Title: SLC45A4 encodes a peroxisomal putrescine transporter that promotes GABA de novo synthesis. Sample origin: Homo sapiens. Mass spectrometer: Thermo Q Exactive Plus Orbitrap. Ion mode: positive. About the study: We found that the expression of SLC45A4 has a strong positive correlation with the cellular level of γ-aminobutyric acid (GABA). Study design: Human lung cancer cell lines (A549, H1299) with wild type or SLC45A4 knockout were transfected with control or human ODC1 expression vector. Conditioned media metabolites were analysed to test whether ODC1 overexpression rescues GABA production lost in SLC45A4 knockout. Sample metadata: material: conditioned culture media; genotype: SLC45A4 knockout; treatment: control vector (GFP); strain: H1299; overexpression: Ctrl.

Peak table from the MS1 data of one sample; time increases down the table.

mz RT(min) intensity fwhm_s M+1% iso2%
271.079 16.60 1.8e5 129 - -
636.417 16.60 1.0e5 201 - -
112.076 16.60 6.1e4 167 - -
206.129 16.60 4.4e4 6 - -
393.265 16.61 1.1e5 150 - -
211.096 16.61 7.8e4 2 - -
318.264 16.61 6.5e4 322 - -
351.178 16.61 5.8e4 102 - -
183.077 16.61 5.0e4 4 - -
226.165 16.61 4.6e4 19 - -
266.160 16.61 4.5e4 11 - -
237.164 16.61 4.4e4 12 - -
158.922 16.61 4.4e4 1 - -
146.093 16.61 4.6e4 6 - -
395.239 16.61 4.5e4 10 - -
200.989 16.62 4.6e4 6 - -
175.119 16.63 4.6e4 3 - -
280.163 16.63 1.8e5 195 - -
147.113 16.63 4.8e4 9 - -
214.180 16.63 4.7e4 71 - -
448.276 16.63 4.6e4 5 - -
283.175 16.64 1.8e5 609 - -
185.129 16.64 7.0e4 453 - -
166.052 16.64 4.5e4 10 - -
272.171 16.64 2.2e5 312 - -
135.102 16.64 5.4e4 152 - -
415.780 16.64 4.6e4 9 - -
473.302 16.64 4.2e4 6 - -
288.254 16.65 4.4e4 2 - -
139.087 16.65 4.8e4 11 - -
196.133 16.65 4.6e4 9 - -
236.149 16.65 4.6e4 6 - -
143.118 16.65 4.5e4 10 - -
85.040 16.67 8.9e4 123 - -
225.110 16.67 4.9e4 24 - -
180.982 16.67 4.4e4 2 - -
202.108 16.68 4.6e4 17 - -
186.113 16.68 9.8e4 171 - -
84.045 16.68 4.5e4 18 - -
210.113 16.70 7.8e4 150 - -
300.892 16.70 4.8e4 5 - -
162.113 16.70 4.7e4 40 - -
211.096 16.70 8.7e4 7 - -
222.149 16.70 5.1e4 60 - -
272.259 16.70 4.6e4 11 - -
213.149 16.70 4.5e4 13 - -
219.134 16.71 2.2e5 549 - -
282.155 16.71 6.3e4 555 - -
247.034 16.71 4.6e4 14 - -
392.265 16.71 4.5e4 12 - -
451.289 16.71 5.3e4 17 - -
256.264 16.71 4.8e4 41 - -
376.211 16.71 4.8e4 41 - -
157.084 16.71 4.4e4 5 - -
400.254 16.71 4.2e4 5 - -
123.081 16.72 9.9e4 154 - -
146.981 16.73 2.4e5 116 - -
414.270 16.73 5.5e4 196 - -
284.186 16.73 4.6e4 14 - -
173.129 16.73 4.5e4 2 - -
230.175 16.74 7.5e4 167 - -
216.123 16.74 5.0e4 33 - -
200.005 16.74 4.4e4 5 - -
147.065 16.75 5.9e4 136 - -
503.330 16.75 5.9e4 8 - -
123.117 16.75 4.8e4 9 - -
148.061 16.76 4.7e4 4 - -
172.133 16.77 8.7e4 166 - -
120.102 16.77 4.7e4 43 - -
395.239 16.77 4.3e4 3 - -
311.206 16.77 1.6e5 453 - -
184.118 16.77 1.0e5 138 - -
404.250 16.77 8.7e4 168 - -
240.152 16.78 9.5e4 360 - -
139.087 16.78 4.8e4 6 - -
97.040 16.78 1.7e5 355 - -
415.278 16.78 1.2e5 156 - -
592.391 16.78 1.1e5 202 - -
300.892 16.78 4.9e4 3 - -
237.164 16.78 4.8e4 17 - -
182.082 16.78 4.3e4 6 - -
392.265 16.78 4.3e4 2 - -
139.076 16.79 4.8e4 6 - -
240.108 16.79 4.5e4 32 - -
168.066 16.79 4.3e4 10 - -
213.149 16.79 4.3e4 2 - -
473.302 16.80 5.1e4 6 - -
166.052 16.80 4.6e4 13 - -
208.935 16.82 1.2e5 155 - -
211.096 16.82 8.2e4 6 - -
160.062 16.82 5.3e4 72 - -
265.177 16.82 5.0e4 100 - -
142.939 16.82 4.8e4 74 - -
196.133 16.82 4.6e4 6 - -
206.129 16.83 4.2e4 12 - -
211.096 16.84 7.0e4 1 - -
141.091 16.84 4.9e4 33 - -
239.164 16.85 4.7e4 2 - -
109.102 16.85 6.0e4 101 - -
159.077 16.85 4.5e4 2 - -
198.186 16.86 4.8e4 39 - -
191.092 16.86 4.4e4 8 - -
149.081 16.87 1.1e5 160 - -
261.131 16.87 4.8e4 12 - -
173.081 16.87 4.3e4 2 - -
179.118 16.87 4.3e4 14 - -
211.096 16.87 7.9e4 2 - -
184.097 16.87 4.4e4 9 - -
473.302 16.88 4.7e4 3 - -
300.892 16.88 4.7e4 6 - -
236.149 16.88 4.4e4 7 - -
200.005 16.88 4.3e4 8 - -
326.197 16.88 4.2e4 4 - -
125.033 16.89 7.8e4 119 - -
228.160 16.89 4.4e4 7 - -
211.096 16.90 8.2e4 4 - -
177.112 16.90 8.2e4 369 - -
158.118 16.90 6.0e4 674 - -
724.469 16.90 5.8e4 51 - -
276.196 16.90 5.4e4 18 - -
178.023 16.93 1.7e5 150 - -
211.095 16.94 7.9e4 22 - -
197.128 16.95 4.8e4 5 - -
252.189 16.95 4.4e4 11 - -
164.930 16.95 1.6e5 145 - -
210.930 16.95 4.5e4 37 - -
186.996 16.97 5.9e4 62 - -
98.072 16.97 4.6e4 30 - -
400.254 16.97 4.4e4 6 - -
242.175 16.97 1.2e5 177 - -
267.121 16.97 7.8e4 142 - -
175.119 16.97 4.5e4 11 - -
301.205 16.98 1.2e5 361 - -
407.262 16.98 5.1e4 12 - -
225.110 16.98 4.9e4 39 - -
437.793 16.98 4.8e4 14 - -
126.067 16.98 4.8e4 17 - -
284.186 16.98 4.7e4 10 - -
239.164 16.99 4.3e4 16 - -
75.101 16.99 4.3e4 8 - -
150.092 17.00 4.3e4 33 - -
197.090 17.03 7.9e4 81 - -
144.928 17.03 8.9e4 67 - -
107.967 17.03 4.6e4 13 - -
301.141 17.03 4.3e4 12 - -
179.118 17.03 4.3e4 8 - -
139.087 17.04 4.7e4 11 - -
191.103 17.04 4.5e4 5 - -
503.330 17.05 5.8e4 16 - -
200.989 17.05 5.4e4 67 - -
473.302 17.06 4.3e4 7 - -
451.289 17.07 4.9e4 21 - -
446.260 17.07 4.7e4 51 - -
196.133 17.07 4.4e4 39 - -
433.284 17.07 5.3e4 59 - -
147.113 17.07 5.0e4 64 - -
99.081 17.07 4.8e4 18 - -
182.082 17.07 4.3e4 4 - -
259.115 17.08 6.3e4 89 - -
216.160 17.08 4.9e4 12 - -
183.113 17.09 4.5e4 13 - -
184.889 17.10 7.9e4 92 - -
124.097 17.10 7.5e4 151 - -
159.113 17.10 5.3e4 115 - -
197.122 17.10 7.4e4 370 - -
230.917 17.10 5.3e4 57 - -
100.051 17.10 4.4e4 11 - -
448.276 17.11 4.7e4 21 - -
246.170 17.11 4.3e4 4 - -
345.232 17.11 1.1e5 278 - -
191.092 17.11 4.9e4 17 - -
520.334 17.12 8.8e4 376 - -
256.264 17.12 4.5e4 8 - -
180.095 17.12 4.4e4 2 - -
133.086 17.13 1.9e5 620 - -
84.045 17.13 4.2e4 3 - -
128.107 17.14 4.3e4 7 - -
316.197 17.15 2.2e5 174 - -
211.096 17.15 6.5e4 42 - -
179.118 17.16 4.7e4 4 - -
473.302 17.16 4.4e4 7 - -
139.012 17.16 4.4e4 39 - -
158.922 17.17 4.9e4 34 - -
395.239 17.17 4.5e4 10 - -
344.207 17.17 4.4e4 3 - -
134.118 17.18 5.1e4 54 - -
407.262 17.18 4.8e4 9 - -
180.087 17.19 4.4e4 16 - -
415.780 17.20 5.1e4 29 - -
184.097 17.21 4.2e4 21 - -
247.004 17.24 7.3e4 106 - -
680.443 17.26 8.1e4 344 - -
548.365 17.26 1.2e5 271 - -
95.086 17.26 4.3e4 26 - -
420.279 17.26 4.3e4 12 - -
228.144 17.27 1.3e5 179 - -
169.127 17.27 1.0e5 372 - -
407.262 17.28 4.6e4 6 - -
238.092 17.29 4.3e4 4 - -
393.766 17.32 4.2e4 3 - -
180.139 17.32 4.2e4 4 - -
606.370 17.33 5.5e4 20 - -
126.067 17.33 4.7e4 7 - -
213.153 17.33 6.5e4 286 - -
276.196 17.33 4.7e4 11 - -
168.066 17.34 4.4e4 2 - -
437.291 17.34 1.1e5 155 - -
429.275 17.34 5.9e4 59 - -
344.207 17.34 4.4e4 4 - -
216.160 17.34 4.3e4 16 - -
191.103 17.35 4.7e4 28 - -
473.302 17.36 4.3e4 5 - -
241.050 17.36 4.3e4 33 - -
255.207 17.38 4.2e4 4 - -
195.114 17.39 7.6e4 8 - -
186.149 17.39 4.3e4 9 - -
131.082 17.40 4.8e4 75 - -
152.100 17.43 2.0e5 601 - -
73.029 17.43 7.5e4 464 - -
395.239 17.43 4.3e4 33 - -
138.030 17.43 4.3e4 15 - -
180.139 17.45 4.2e4 6 - -
280.175 17.46 4.8e4 29 - -
213.160 17.46 4.8e4 267 - -
257.179 17.48 1.0e5 497 - -
183.062 17.48 4.6e4 9 - -
335.182 17.48 4.5e4 12 - -
385.091 17.48 4.8e4 8 - -
262.907 17.48 4.8e4 6 - -
222.005 17.49 6.6e4 62 - -
280.954 17.49 6.6e4 66 - -
606.370 17.49 5.7e4 17 - -
252.189 17.50 4.4e4 31 - -
150.092 17.50 4.2e4 11 - -
459.304 17.51 1.0e5 151 37 -
437.793 17.51 5.6e4 46 - -
160.062 17.51 4.4e4 18 - -
241.148 17.52 5.4e4 30 - -
218.139 17.52 5.1e4 6 - -
158.922 17.52 4.4e4 12 - -
222.170 17.53 4.4e4 15 - -
503.330 17.54 6.6e4 39 - -
448.276 17.54 4.7e4 15 - -
205.107 17.55 4.4e4 4 - -
189.074 17.58 2.3e5 518 - -
116.090 17.58 9.3e4 69 - -
206.028 17.58 6.0e4 107 - -
451.289 17.58 5.8e4 17 - -
261.131 17.58 4.8e4 46 - -
222.062 17.58 4.6e4 11 - -
301.141 17.58 4.4e4 15 - -
262.907 17.58 4.3e4 3 - -
255.120 17.58 5.5e4 55 - -
150.113 17.58 5.4e4 110 - -
504.302 17.58 4.5e4 7 - -
407.262 17.58 4.5e4 11 - -
75.101 17.58 4.5e4 41 - -
200.005 17.61 5.2e4 51 - -
166.052 17.62 5.1e4 40 - -
231.084 17.62 4.9e4 36 - -
415.780 17.62 5.3e4 18 - -
139.087 17.62 4.5e4 16 - -
393.767 17.63 5.8e4 8 - -
237.164 17.63 4.8e4 39 - -
214.180 17.63 4.4e4 12 - -
126.067 17.63 4.3e4 9 - -
724.469 17.66 5.0e4 42 - -
154.086 17.66 4.8e4 16 - -
141.102 17.66 4.3e4 7 - -
132.066 17.66 4.4e4 16 - -
459.806 17.67 4.6e4 4 - -
225.110 17.71 4.7e4 17 - -
351.178 17.72 4.8e4 23 - -
286.249 17.72 4.8e4 16 - -
241.148 17.72 4.7e4 6 - -
301.141 17.72 4.5e4 14 - -
504.338 17.74 1.3e5 268 - -
120.102 17.74 4.5e4 20 - -
394.353 17.75 4.3e4 9 - -
255.207 17.76 4.9e4 16 - -
399.178 17.77 5.1e4 113 - -
138.030 17.77 4.6e4 4 - -
105.043 17.78 4.4e4 14 - -
416.286 17.79 1.1e5 232 - -
355.233 17.79 8.6e4 162 - -
228.150 17.79 7.3e4 27 - -
276.196 17.79 5.8e4 107 - -
201.074 17.79 5.4e4 68 - -
141.102 17.79 4.3e4 6 - -
227.201 17.79 4.2e4 5 - -
158.081 17.79 4.8e4 24 - -
195.138 17.79 4.7e4 5 - -
160.097 17.82 4.4e4 10 - -
302.269 17.82 6.5e4 147 - -
304.285 17.84 1.3e5 52 - -
211.097 17.84 8.8e4 40 - -
344.207 17.84 5.1e4 35 - -
141.091 17.84 4.2e4 14 - -
373.176 17.84 4.9e4 12 - -
256.155 17.85 9.1e4 147 - -
211.133 17.85 5.0e4 10 - -
388.212 17.85 4.4e4 4 - -
257.190 17.85 4.3e4 7 - -
244.227 17.85 6.7e4 150 - -
229.199 17.85 4.7e4 8 - -
327.201 17.85 4.6e4 22 - -
216.160 17.85 4.4e4 18 - -
264.254 17.86 9.0e4 56 - -
284.295 17.86 6.1e4 18 - -
433.284 17.86 5.0e4 8 - -
109.102 17.86 4.8e4 28 - -
250.179 17.86 4.5e4 19 - -
163.133 17.86 1.9e5 222 - -
233.079 17.86 1.1e5 49 - -
306.300 17.86 4.7e4 10 - -
240.196 17.86 4.6e4 35 - -
338.108 17.86 4.3e4 5 - -
173.129 17.86 4.2e4 6 - -
234.134 17.87 2.0e5 173 - -
365.136 17.87 1.8e5 84 - -
230.248 17.87 1.3e5 24 - -
267.180 17.87 1.3e5 162 - -
214.144 17.87 9.1e4 170 - -
278.212 17.87 6.1e4 127 - -
227.212 17.87 6.0e4 149 - -
150.092 17.87 5.7e4 45 - -
272.259 17.87 5.6e4 152 - -
328.212 17.87 5.1e4 38 - -
186.149 17.87 4.9e4 201 - -
142.086 17.87 4.2e4 7 - -
406.280 17.88 1.4e5 106 - -
416.374 17.88 8.6e4 10 - -
414.270 17.88 6.9e4 48 - -
438.380 17.88 5.4e4 12 - -
228.160 17.88 5.0e4 34 - -
247.227 17.88 8.1e4 140 - -
246.170 17.88 4.4e4 13 - -
206.129 17.89 4.3e4 2 - -
429.369 17.91 5.3e4 6 - -
240.131 17.91 9.1e4 145 - -
413.266 17.91 8.3e4 9 - -
151.087 17.91 6.7e4 136 - -
180.160 17.91 5.2e4 76 - -
449.338 17.91 4.9e4 5 - -
108.081 17.91 4.2e4 2 - -
282.191 17.92 8.5e4 363 - -
203.934 17.92 7.8e4 32 - -
162.092 17.92 5.1e4 42 - -
99.081 17.92 4.7e4 25 - -
237.144 17.93 9.5e4 614 - -
95.086 17.93 4.8e4 41 - -
198.149 17.94 1.2e5 167 - -
384.326 17.94 5.7e4 11 - -
123.117 17.94 4.3e4 20 - -
110.061 17.95 7.6e4 834 - -
214.180 17.95 5.2e4 24 - -
366.140 17.95 4.9e4 23 - -
562.344 17.95 4.6e4 4 - -
226.165 17.95 4.5e4 16 - -
197.128 17.95 4.4e4 48 - -
180.139 17.96 5.0e4 64 - -
107.967 17.96 4.3e4 5 - -
238.180 17.98 8.0e4 216 - -
337.105 17.98 1.9e5 96 - -
274.274 17.98 9.9e4 27 - -
227.176 17.98 5.9e4 161 - -
441.298 17.99 1.9e5 7 29 -
120.056 17.99 7.2e4 698 - -
225.196 17.99 4.2e4 9 - -
392.265 17.99 7.0e4 91 - -
477.369 18.00 8.8e4 9 - -
196.133 18.00 5.2e4 46 - -
108.081 18.00 4.8e4 22 - -
241.148 18.00 4.4e4 19 - -
194.139 18.00 4.3e4 80 - -
304.300 18.02 5.6e4 12 - -
139.087 18.02 4.5e4 22 - -
611.944 18.02 6.2e4 1 - -
195.186 18.02 5.0e4 20 - -
180.102 18.03 1.0e5 263 - -
123.092 18.04 4.8e4 35 - -
201.074 18.04 4.6e4 31 - -
240.885 18.05 8.0e4 52 - -
284.331 18.05 5.9e4 12 - -
233.100 18.05 5.8e4 102 - -
139.095 18.05 4.6e4 40 - -
425.363 18.05 4.5e4 5 - -
115.095 18.06 6.3e4 307 - -
447.347 18.08 2.2e5 9 - -
156.139 18.10 1.7e5 273 - -
244.264 18.10 1.7e5 19 - -
448.351 18.10 6.8e4 9 - -
469.329 18.11 5.8e4 7 - -
154.123 18.11 7.7e4 66 - -
174.149 18.13 6.3e4 166 - -
219.175 18.16 6.4e4 27 - -
163.983 18.20 4.8e4 54 - -
214.253 18.20 4.6e4 19 - -
200.201 18.23 7.4e4 39 - -
130.123 18.23 4.4e4 43 - -
